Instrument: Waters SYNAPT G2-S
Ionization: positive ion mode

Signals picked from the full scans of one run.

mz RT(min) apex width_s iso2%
261.145 7.21 4.3e3 25 -
218.153 7.29 4.0e5 17 -
202.122 7.29 1.7e5 12 -
353.228 7.29 2.1e4 17 -
253.142 7.35 1.4e4 26 -
237.147 7.35 9.1e3 21 -
401.227 7.35 4.3e3 21 -
355.262 7.43 1.8e5 21 -
275.161 7.43 2.9e3 34 -
221.151 7.49 2.4e5 12 -
234.148 7.56 1.9e4 16 -
216.137 7.56 2.9e3 25 -
350.253 7.64 7.5e3 21 -
329.172 7.64 3.7e3 21 -
333.202 7.70 5.5e3 34 -
235.166 7.70 5.4e3 29 -
371.256 7.78 1.1e4 12 -
267.157 7.84 3.3e3 26 -
357.202 7.84 3.3e3 26 -
247.167 7.84 3.3e3 17 -
439.354 7.92 1.2e4 26 8
335.217 7.92 1.0e4 21 -
334.233 7.92 3.5e3 12 -
357.165 7.92 3.0e3 29 -
337.232 7.98 5.4e3 17 -
355.261 8.04 3.4e4 25 3
413.263 8.04 2.0e4 25 4
346.166 8.04 1.5e4 16 -
373.271 8.04 1.1e4 25 -
368.148 8.04 7.0e3 16 -
533.212 8.04 5.2e3 25 -
179.143 8.04 4.7e3 16 -
390.131 8.04 4.4e3 24 -
436.342 8.12 3.1e3 25 -
277.215 8.18 7.8e3 17 -
359.238 8.26 1.3e4 13 -
315.192 8.26 3.4e3 22 -
457.230 8.26 3.1e3 33 -
219.137 8.26 2.9e3 22 -
337.272 8.32 1.4e4 17 -
263.236 8.41 4.5e3 16 -
520.336 8.47 2.2e5 17 -
115.964 8.47 3.2e3 113 -
317.207 8.53 3.0e4 17 -
277.215 8.53 1.5e4 17 -
139.988 8.53 7.8e3 116 -
341.206 8.53 5.2e3 34 -
100.957 8.53 4.8e3 108 -
124.964 8.53 3.3e3 95 -
365.134 8.61 2.5e4 17 -
619.281 8.61 4.9e3 41 -
141.983 8.61 3.6e3 116 -
496.336 8.67 9.4e5 17 -
184.073 8.67 1.1e4 17 -
104.107 8.67 9.9e3 21 -
269.208 8.67 8.7e3 29 -
313.233 8.67 7.2e3 22 -
313.272 8.67 3.8e3 34 -
579.288 8.67 2.9e3 37 -
817.392 8.75 8.5e3 49 11
327.230 8.75 3.4e3 25 -
367.222 8.75 2.9e3 17 -
522.352 8.81 4.0e4 13 -
279.230 8.81 2.2e4 17 -
319.223 8.81 1.6e4 17 -
228.231 8.89 9.5e3 12 -
550.428 8.89 6.1e3 20 -
283.223 8.95 6.8e3 17 -
350.265 9.01 2.2e4 16 -
282.278 9.01 8.2e3 12 -
321.238 9.01 6.0e3 16 -
524.367 9.15 1.8e4 17 -
345.204 9.15 6.1e3 20 -
363.248 9.15 4.4e3 13 -
407.179 9.15 2.9e3 12 -
297.238 9.23 4.2e4 12 -
341.264 9.23 2.0e4 12 -
385.289 9.23 1.0e4 17 -
473.342 9.23 1.0e4 17 -
561.393 9.23 9.9e3 22 -
429.316 9.23 9.3e3 22 -
605.419 9.23 6.1e3 25 -
533.341 9.23 5.3e3 32 -
279.230 9.23 5.0e3 22 -
577.366 9.23 4.5e3 32 -
399.249 9.23 3.2e3 20 -
664.514 9.29 3.0e3 24 -
327.228 9.37 3.0e3 16 -
311.254 9.43 3.2e4 17 -
355.280 9.43 7.7e3 17 -
256.262 9.43 4.4e3 20 -
663.460 9.43 3.1e3 12 -
282.278 9.49 4.2e4 16 -
337.233 9.49 1.0e4 20 -
365.103 9.49 1.0e4 44 -
399.305 9.49 6.6e3 24 -
443.331 9.49 6.4e3 16 -
265.251 9.49 5.1e3 32 -
413.285 9.49 3.8e3 29 -
282.220 9.57 4.0e3 20 -
250.177 9.63 5.3e4 13 -
362.301 9.63 2.5e4 13 -
424.279 9.63 2.3e4 13 -
325.270 9.63 1.5e4 12 -
175.148 9.63 8.3e3 24 -
163.148 9.63 7.8e3 13 -
369.295 9.71 1.0e4 17 -
457.347 9.71 4.6e3 17 -
170.096 9.77 5.8e3 243 -
144.102 9.77 3.7e3 94 -
691.489 9.85 3.0e3 25 -
383.311 9.91 5.8e3 17 -
339.285 9.91 4.3e3 20 -
413.263 10.19 4.4e3 21 -
393.295 10.19 4.4e3 17 -
429.238 10.19 3.3e3 20 -
338.340 10.24 9.6e4 17 -
312.325 10.24 1.2e4 17 -
413.264 10.24 4.6e3 32 -
563.356 10.38 4.5e3 28 -
217.104 10.38 2.9e3 255 -
829.521 10.44 4.5e4 15 -
457.268 10.44 7.4e3 15 -
441.295 10.44 7.1e3 15 -
792.584 11.38 2.9e4 20 12
814.565 11.38 1.9e4 20 16
830.539 11.38 1.7e4 20 24
818.599 11.38 5.3e3 20 -
840.578 11.38 3.2e3 15 -
557.090 11.46 6.4e3 20 -
801.629 11.46 3.8e3 33 37
467.201 11.79 3.0e3 40 -
483.176 11.85 5.0e3 36 13
499.149 11.85 3.0e3 36 22
610.180 12.20 6.5e3 12 -
701.404 12.46 3.8e4 16 -
708.506 12.46 2.3e4 23 -
663.449 12.46 1.6e4 20 -
801.629 12.60 4.6e3 23 31
124.087 13.14 1.3e4 105 -
684.198 13.14 3.4e3 12 -
103.956 13.20 3.6e4 17 47
128.143 13.20 2.1e4 20 -
144.982 13.20 2.0e4 17 -
146.980 13.20 8.0e3 17 -
102.128 13.20 7.0e3 20 -
144.138 13.20 4.2e3 17 -
274.872 13.26 4.9e3 15 -
478.833 13.26 3.9e3 15 -
410.845 13.26 3.2e3 15 -
122.925 13.34 6.9e3 20 -
827.648 13.34 6.2e3 15 -
815.647 13.34 3.1e3 28 -
139.988 13.49 3.1e4 13 -
141.983 13.49 1.2e4 13 -
112.967 13.49 2.9e3 13 -
131.930 13.69 6.8e3 17 -
113.964 13.83 1.7e4 52 -
